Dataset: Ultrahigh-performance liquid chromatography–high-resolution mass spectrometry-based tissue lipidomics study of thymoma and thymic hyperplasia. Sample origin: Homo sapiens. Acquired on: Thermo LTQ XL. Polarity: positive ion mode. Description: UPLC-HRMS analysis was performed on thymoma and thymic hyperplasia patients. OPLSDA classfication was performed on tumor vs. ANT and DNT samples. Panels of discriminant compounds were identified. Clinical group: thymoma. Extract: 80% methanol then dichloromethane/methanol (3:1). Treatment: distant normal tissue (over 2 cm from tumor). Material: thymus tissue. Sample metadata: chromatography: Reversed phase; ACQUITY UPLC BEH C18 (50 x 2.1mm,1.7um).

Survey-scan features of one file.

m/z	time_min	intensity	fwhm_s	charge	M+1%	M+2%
512.531	4.38	5.0e3	7	-	-	-
528.533	4.40	2.1e4	8	1	26	-
513.523	4.42	8.0e3	7	-	-	-
800.577	4.42	7.2e3	12	1	48	-
414.314	4.42	5.4e3	8	1	38	-
128.127	4.42	3.8e3	10	-	-	-
111.091	4.44	8.4e4	7	1	5	-
121.122	4.44	7.7e4	18	-	-	-
196.807	4.44	6.4e3	4	-	-	-
824.577	4.44	5.9e3	11	1	51	-
554.548	4.46	5.3e3	8	-	-	-
512.460	4.46	4.9e3	8	-	-	-
512.453	4.46	4.9e3	8	-	-	-
827.596	4.51	7.0e3	9	-	-	-
798.562	4.51	6.5e3	12	1	49	-
196.810	4.51	6.0e3	6	-	-	-
654.544	4.51	3.7e3	7	1	33	-
131.117	4.55	5.6e3	28	-	-	-
802.593	4.59	1.3e4	9	1	50	17
118.086	4.62	7.3e4	26	-	-	-
578.527	4.64	4.4e3	8	1	38	-
103.122	4.66	6.2e3	11	-	-	-
174.160	4.68	8.3e4	105	-	-	-
698.496	4.68	1.5e4	9	1	38	9
151.096	4.68	7.5e3	26	-	-	-
670.464	4.68	5.6e3	8	1	35	-
464.371	4.72	5.6e3	62	-	-	-
496.506	4.72	3.8e3	8	-	-	-
196.810	4.74	5.8e3	18	-	-	-
136.061	4.74	5.5e3	17	-	-	-
800.576	4.76	7.1e3	15	1	47	-
544.469	4.76	4.4e3	9	-	-	-
778.535	4.76	4.0e3	14	1	49	-
385.345	4.77	1.3e4	7	1	22	-
726.527	4.77	5.6e3	9	1	42	-
118.122	4.79	4.3e3	57	-	-	-
132.101	4.83	6.3e4	37	-	-	-
780.551	4.83	1.2e4	12	1	52	15
854.566	4.83	8.3e3	9	1	61	20
196.154	4.85	5.8e3	117	-	-	-
